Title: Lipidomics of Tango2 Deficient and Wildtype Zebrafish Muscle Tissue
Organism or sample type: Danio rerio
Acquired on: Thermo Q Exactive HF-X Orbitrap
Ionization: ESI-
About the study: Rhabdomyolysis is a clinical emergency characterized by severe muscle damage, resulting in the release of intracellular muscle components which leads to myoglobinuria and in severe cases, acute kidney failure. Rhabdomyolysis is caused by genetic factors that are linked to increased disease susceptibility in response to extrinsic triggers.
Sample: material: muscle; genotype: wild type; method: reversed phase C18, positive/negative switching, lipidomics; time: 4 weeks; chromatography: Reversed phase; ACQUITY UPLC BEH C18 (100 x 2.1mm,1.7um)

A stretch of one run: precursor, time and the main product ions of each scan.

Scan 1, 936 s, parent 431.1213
152.1303(47)
171.0564(63)
173.0581(422)
199.0372(708)
215.9485(402)
231.0093(73)
231.0752(1000)
350.9964(60)
370.9985(59)
390.9978(147)
411.0031(224)
431.1222(182)

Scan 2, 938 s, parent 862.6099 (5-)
402.8657(627)
534.5010(620)
3597.3662(1000)
4018.1746(748)

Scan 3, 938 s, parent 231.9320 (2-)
84.9377(229)
85.9454(119)
99.9249(1000)
100.9327(380)
115.9199(578)
116.9277(478)
127.8694(162)
129.9355(344)
142.9436(365)
143.9515(442)
144.9230(246)
147.9460(122)
157.9308(146)
175.9415(974)
186.9340(493)
187.9418(585)
218.6468(96)
218.9236(128)

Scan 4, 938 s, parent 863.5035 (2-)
60.8612(264)
63.1881(103)
72.9958(105)
213.0138(179)
215.3010(1000)
215.3275(402)
301.7023(241)

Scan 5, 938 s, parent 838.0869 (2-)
60.9433(756)
72.6848(270)
97.4312(356)
177.6062(301)
180.9018(306)
277.8582(284)
382.1694(302)
702.4393(401)
838.0862(1000)

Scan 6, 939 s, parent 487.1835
60.9510(140)
73.0397(623)
85.0400(89)
95.9638(44)
173.0576(112)
175.0576(42)
259.1069(1000)
331.2899(47)
447.0061(64)
487.1831(644)

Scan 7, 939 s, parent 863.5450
109.0835(243)
213.0155(591)
219.0728(1000)
286.2736(313)
435.0285(280)

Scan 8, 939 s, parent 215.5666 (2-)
61.9871(83)
115.3449(55)
124.7730(49)
125.8724(1000)
126.8800(91)
128.9949(109)
153.1279(120)
157.8625(303)
159.0427(119)
166.9925(197)
171.1021(64)
182.8599(271)
190.3994(63)
190.6262(74)
194.9873(396)
195.0062(105)
197.1195(59)
219.0695(231)

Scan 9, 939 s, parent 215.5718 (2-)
60.5918(88)
61.9873(60)
62.4325(41)
116.9956(55)
125.8724(1000)
126.8802(72)
127.8697(56)
128.9951(77)
153.1273(56)
157.8626(346)
166.9921(180)
171.1011(45)
182.8592(249)
194.9869(321)
195.0061(94)
197.1168(46)
219.0505(60)
219.0766(129)

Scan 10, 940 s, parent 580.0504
60.9448(12)
60.9478(13)
78.9437(6)
99.9241(6)
367.0357(85)
471.0323(7)
491.0506(16)
511.0427(10)
519.5157(7)
540.0366(6)
559.0387(22)
560.0427(16)
580.0501(1000)

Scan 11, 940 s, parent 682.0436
92.9948(48)
143.0105(175)
213.0148(349)
219.0708(46)
219.0957(116)
229.0099(41)
239.0114(47)
453.0331(1000)
603.0623(37)
650.0507(87)
682.0433(450)

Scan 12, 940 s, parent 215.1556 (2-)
55.4592(68)
60.5913(97)
61.9873(90)
111.0385(71)
116.9945(108)
122.8934(79)
125.8725(1000)
127.8691(67)
128.9956(144)
153.1274(109)
157.8623(319)
159.0421(86)
166.9918(435)
182.8600(602)
194.9875(646)
195.0057(152)
197.1177(132)
219.0793(222)

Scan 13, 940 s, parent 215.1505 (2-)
57.0255(61)
60.9448(227)
61.9874(100)
111.9881(65)
116.9951(95)
125.8723(1000)
126.8811(118)
128.9955(194)
153.1278(175)
157.8626(284)
159.0423(135)
166.9922(477)
171.1019(139)
182.8594(761)
194.9874(755)
195.0060(146)
197.1183(95)

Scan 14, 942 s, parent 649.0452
59.0502(11)
213.0149(26)
218.9685(48)
347.0128(14)
367.0224(23)
404.6886(10)
435.0228(203)
501.0161(15)
580.0483(21)
629.0353(35)
649.0461(1000)

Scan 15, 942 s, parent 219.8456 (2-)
129.8669(6)
160.8416(79)
184.8759(11)
201.8347(23)
201.8790(6)
202.8874(17)
219.8455(1000)
237.8568(5)

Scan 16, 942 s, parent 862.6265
60.9514(1000)
144.9406(315)
145.9787(306)
213.0144(566)
435.0203(324)
461.0493(352)
710.8823(903)

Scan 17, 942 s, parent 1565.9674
186.6783(677)
209.8573(651)
486.1393(672)
702.1763(1000)
786.0948(707)

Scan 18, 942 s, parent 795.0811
60.9426(406)
103.9662(141)
166.0245(141)
213.0138(164)
267.1522(148)
315.8025(151)
702.0924(307)
795.0792(1000)

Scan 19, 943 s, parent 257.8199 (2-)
203.8316(10)
218.1411(24)
219.8455(449)
221.8424(1000)
257.8190(26)

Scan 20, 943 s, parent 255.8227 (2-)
112.9849(20)
201.8351(21)
217.8502(20)
219.8455(1000)
255.8220(18)

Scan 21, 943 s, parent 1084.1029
78.9208(92)
215.7561(1000)
311.8813(98)
345.2349(100)
405.1143(92)
443.9785(98)
807.0519(117)
1084.0950(268)

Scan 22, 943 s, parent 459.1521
137.8635(24)
201.9598(22)
218.8936(49)
218.9185(85)
238.1391(22)
245.0909(1000)
365.7131(27)
378.9908(30)
398.9966(28)
418.9909(31)
438.9799(28)
459.1530(270)

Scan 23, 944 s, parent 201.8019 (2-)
141.8675(17)
159.8932(87)
164.8356(1000)
166.8327(313)
201.8019(844)
215.9282(21)
219.8451(21)

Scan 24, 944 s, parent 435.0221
60.9530(14)
233.0074(5)
306.9969(6)
327.0049(23)
347.0149(25)
354.9881(7)
374.9873(12)
395.0071(12)
415.0242(24)
435.0232(1000)

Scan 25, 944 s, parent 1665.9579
115.8655(422)
125.8605(487)
129.7353(538)
255.1405(578)
354.1235(479)
701.7928(1000)
855.1262(703)
1052.7516(535)

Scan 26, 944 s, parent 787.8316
60.9446(383)
60.9474(310)
115.8934(204)
283.2652(350)
474.1127(228)
546.1996(262)
671.1407(273)
701.6046(323)
787.8260(1000)

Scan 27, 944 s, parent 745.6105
55.9683(298)
60.9424(848)
110.0552(325)
255.2330(371)
281.2492(1000)
282.2527(662)
637.0537(358)
701.5516(503)

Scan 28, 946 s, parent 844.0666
60.9473(1000)
196.2496(574)
275.0853(669)
479.9635(782)

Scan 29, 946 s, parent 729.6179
50.6998(182)
60.1312(178)
60.6531(405)
61.2939(181)
78.9578(266)
177.3558(180)
201.7142(181)
217.4743(1000)
217.5001(358)
253.8577(201)
553.3996(199)

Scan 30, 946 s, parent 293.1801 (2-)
60.6569(18)
66.8107(15)
92.9942(20)
96.9592(528)
116.3934(14)
162.8380(17)
164.8347(14)
197.8658(14)
200.6683(13)
217.3924(20)
217.4170(75)
233.0042(17)
242.9871(15)
244.9815(27)
245.5848(14)
252.9901(53)
272.9962(50)
293.1799(1000)

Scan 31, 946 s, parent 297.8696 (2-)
60.6551(30)
63.6392(15)
71.6748(16)
78.8398(15)
125.8727(32)
134.8783(15)
134.8935(71)
136.8908(32)
210.8942(23)
217.4002(111)
219.8456(451)
228.9030(33)
242.9185(38)
246.8692(213)
260.8850(255)
261.8929(1000)
279.8584(18)
297.8713(37)

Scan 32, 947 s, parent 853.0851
60.9469(287)
172.1277(103)
203.9583(108)
213.0146(268)
278.1272(117)
342.9947(100)
445.9425(118)
701.6370(180)
853.0823(1000)

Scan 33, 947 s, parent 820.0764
59.9883(60)
60.9479(75)
60.9508(110)
96.1155(65)
113.9275(79)
151.0040(66)
160.0001(67)
164.0020(71)
215.0191(1000)
215.0439(133)
820.0781(499)

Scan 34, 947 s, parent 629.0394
53.0603(11)
60.9490(33)
301.7049(55)
312.0107(14)
416.0330(14)
588.0537(15)
609.0300(25)
629.0392(1000)

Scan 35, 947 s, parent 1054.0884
78.0615(138)
159.0508(132)
199.9716(131)
215.2168(703)
215.2433(1000)
470.5667(132)
651.6675(160)
1041.3015(155)
1054.0854(547)

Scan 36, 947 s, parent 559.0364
197.0103(17)
204.0868(15)
215.2152(204)
215.2405(39)
346.0344(15)
501.9420(18)
539.0283(30)
559.0362(1000)

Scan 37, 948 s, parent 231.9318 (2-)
84.9379(210)
99.9249(973)
100.9326(336)
115.9199(598)
116.9277(494)
127.8693(191)
129.9357(294)
141.9361(69)
142.9436(320)
143.9515(465)
144.9227(262)
147.9458(145)
157.9312(97)
175.9415(1000)
186.9341(500)
187.9417(609)
215.3026(334)
218.9239(90)

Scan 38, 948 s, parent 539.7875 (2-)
60.9450(283)
60.9483(258)
84.2390(155)
102.9479(369)
108.3869(148)
111.6565(143)
118.9431(340)
146.9383(1000)
162.9323(362)
174.8786(359)
187.9421(381)
190.9287(402)
218.8693(271)
220.1636(181)
227.8529(158)
235.9275(165)
236.8798(331)
280.8702(421)

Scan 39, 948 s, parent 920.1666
181.8892(302)
301.7029(1000)
701.7240(401)
861.0912(392)
920.1631(392)

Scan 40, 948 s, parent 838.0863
60.9494(604)
75.8835(304)
104.0590(365)
377.3346(365)
708.3360(614)
708.4869(785)
838.0797(1000)

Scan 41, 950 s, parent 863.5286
177.1618(461)
213.0144(1000)
572.3989(460)
593.3557(431)
698.5980(530)

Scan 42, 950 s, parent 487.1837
54.8953(46)
60.8960(43)
73.0397(768)
85.0397(67)
173.0580(92)
208.7719(48)
218.9741(106)
219.0000(152)
258.8223(49)
259.1067(1000)
487.1828(640)

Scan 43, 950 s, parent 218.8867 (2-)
60.9503(266)
61.9874(153)
132.9904(297)
154.9917(140)
158.8926(181)
159.8933(139)
160.8418(824)
169.7505(129)
170.9872(377)
172.8837(120)
174.9899(1000)
175.0373(156)
178.9925(425)
190.9932(300)
198.9819(635)
198.9990(623)
201.8353(192)
202.8856(161)

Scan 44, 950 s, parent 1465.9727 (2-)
215.3433(1000)
570.9070(86)
701.7119(92)

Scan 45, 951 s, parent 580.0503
60.9464(17)
140.9461(6)
174.9686(6)
367.0354(102)
491.0485(14)
559.0386(17)
560.0420(18)
580.0500(1000)

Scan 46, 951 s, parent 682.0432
143.0110(217)
213.0143(387)
219.0756(80)
219.1002(81)
229.0097(73)
265.7687(35)
411.1085(34)
453.0338(1000)
650.0527(90)
682.0425(476)

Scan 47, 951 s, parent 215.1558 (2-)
60.5918(80)
72.2920(40)
75.2537(40)
116.9949(76)
125.8724(1000)
126.8799(110)
128.9953(141)
157.8625(323)
159.0426(107)
166.9924(247)
169.6514(46)
171.1024(54)
182.8591(525)
194.9874(479)
195.0062(94)
196.7577(44)
197.1201(43)
219.0821(151)

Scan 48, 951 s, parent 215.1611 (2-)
60.5923(72)
79.2231(47)
116.9949(60)
125.8724(1000)
126.8797(52)
128.9952(104)
144.9896(51)
153.1281(84)
157.8629(277)
159.0419(85)
166.9922(284)
167.0063(55)
182.8590(473)
194.9876(431)
195.0055(100)
197.1187(65)
215.1647(60)
219.0936(169)

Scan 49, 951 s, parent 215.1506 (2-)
60.5912(53)
86.2913(35)
116.9951(83)
122.8929(37)
125.8724(1000)
126.8807(37)
128.9951(118)
153.1284(66)
157.8626(250)
159.0422(71)
166.9921(229)
171.1024(42)
175.0000(48)
182.8587(379)
194.9877(350)
195.0066(65)
197.1180(57)
219.0884(84)

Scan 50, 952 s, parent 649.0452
150.1050(11)
213.0142(27)
218.9583(41)
346.8459(11)
347.0098(20)
355.1851(10)
367.0202(16)
387.0238(29)
435.0228(188)
580.0544(20)
599.0566(12)
629.0412(42)
649.0463(1000)

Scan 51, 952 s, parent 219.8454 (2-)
129.8662(12)
143.8985(6)
158.8853(7)
159.8927(8)
160.8416(122)
161.8559(6)
166.8669(9)
184.8767(11)
201.8349(29)
201.8805(8)
202.8868(9)
219.8455(1000)

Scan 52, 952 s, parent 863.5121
60.9456(1000)
133.9359(305)
213.0141(742)
301.7059(974)
327.9995(303)
442.5273(307)
456.0725(350)
531.6823(308)
565.4099(341)
701.4914(687)

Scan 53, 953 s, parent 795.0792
60.9405(358)
60.9434(611)
75.0218(330)
87.0211(317)
245.2388(297)
301.7066(968)
412.8110(387)
694.0497(322)
701.4542(585)
795.0835(1000)

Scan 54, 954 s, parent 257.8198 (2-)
60.6230(13)
181.8373(12)
203.8324(13)
216.9894(11)
218.1407(30)
219.8455(433)
221.8424(1000)
257.8200(25)

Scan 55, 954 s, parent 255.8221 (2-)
68.9945(11)
112.9852(21)
201.8351(19)
217.8501(19)
219.8455(1000)
255.8217(21)

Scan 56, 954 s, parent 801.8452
58.9455(196)
60.9516(624)
82.0775(195)
84.0213(200)
116.9759(257)
276.9457(234)
279.2355(239)
369.1436(256)
710.1387(798)
785.1456(220)
801.8428(1000)

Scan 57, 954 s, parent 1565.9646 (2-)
122.1539(208)
184.0084(250)
190.8608(241)
219.0076(1000)
351.8658(263)
362.5489(264)
886.9524(284)

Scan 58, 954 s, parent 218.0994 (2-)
57.6865(36)
59.0432(37)
61.9875(38)
107.4889(36)
114.2799(37)
127.8695(1000)
128.8773(107)
132.9898(51)
142.8975(51)
158.8456(69)
158.8933(44)
159.8596(303)
170.9874(67)
173.9958(62)
174.9898(146)
178.9932(73)
198.9816(77)
198.9994(116)

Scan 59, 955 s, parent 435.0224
327.0084(26)
347.0104(26)
367.0203(7)
374.9939(5)
395.0056(10)
415.0208(22)
435.0233(1000)

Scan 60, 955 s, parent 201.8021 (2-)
141.8674(19)
159.8933(181)
164.8356(1000)
166.8327(307)
201.8019(884)
219.8457(24)

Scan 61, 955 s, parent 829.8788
127.9590(143)
219.0676(708)
380.3687(158)
675.9474(180)
699.9366(166)
829.8785(1000)

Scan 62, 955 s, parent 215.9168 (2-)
60.5914(45)
61.9872(31)
82.4714(28)
83.0816(25)
99.0210(25)
125.8724(1000)
126.8801(62)
157.8626(274)
159.7119(23)
170.8703(49)
172.9924(58)
195.9902(23)
219.0678(125)

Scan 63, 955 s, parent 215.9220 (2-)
60.5909(31)
61.9874(34)
78.4875(26)
122.8932(29)
125.8725(1000)
126.8805(84)
156.8928(27)
157.8623(278)
162.9378(24)
170.8713(47)
172.9931(83)
184.8600(25)
219.0467(87)
239.8464(25)

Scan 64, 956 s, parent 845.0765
60.9449(914)
228.2342(439)
330.2964(406)
464.2701(431)
702.0588(640)
727.2739(421)
845.0743(1000)

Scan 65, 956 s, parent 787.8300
56.0257(278)
60.9431(798)
85.9270(260)
138.8357(281)
152.9948(359)
281.2506(312)
283.2649(517)
431.3394(312)
465.6791(274)
787.8250(1000)

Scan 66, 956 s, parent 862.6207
213.0157(1000)
316.1524(456)
383.1970(479)
723.0834(490)

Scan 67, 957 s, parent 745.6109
60.9432(1000)
152.9946(569)
281.2490(959)
676.3257(410)
702.4372(616)

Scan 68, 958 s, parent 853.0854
60.9459(310)
70.9833(96)
77.9499(103)
213.0147(140)
299.3263(127)
384.6812(109)
546.7802(103)
701.6803(183)
739.0214(128)
743.2037(115)
839.5788(114)
853.0904(1000)

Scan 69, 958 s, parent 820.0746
60.9494(240)
198.9944(72)
215.0193(1000)
215.0446(187)
353.8080(79)
820.0740(674)

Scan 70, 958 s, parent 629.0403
60.9465(39)
85.9125(11)
95.8703(12)
139.0782(12)
149.0467(11)
262.3070(13)
324.1875(13)
609.0305(21)
629.0396(1000)

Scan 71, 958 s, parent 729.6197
60.9532(725)
79.9842(255)
339.3727(249)
403.4945(262)
506.9771(298)
519.4987(258)
712.2831(1000)
712.4255(503)

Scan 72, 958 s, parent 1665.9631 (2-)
150.4051(284)
286.6795(258)
301.7124(726)
327.5850(252)
348.9402(242)
410.6014(279)
712.4435(1000)
1220.7156(407)
1469.9214(290)

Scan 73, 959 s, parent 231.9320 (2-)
84.9376(228)
99.9249(948)
100.9328(354)
113.9409(110)
115.9199(671)
116.9277(495)
127.8694(299)
129.9355(306)
142.9435(347)
143.9513(517)
144.9230(250)
147.9465(126)
157.9303(133)
175.9414(1000)
186.9339(500)
187.9416(708)
215.3168(352)
218.9224(132)

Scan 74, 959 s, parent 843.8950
134.8323(70)
215.2536(1000)
342.7747(65)
843.8860(225)
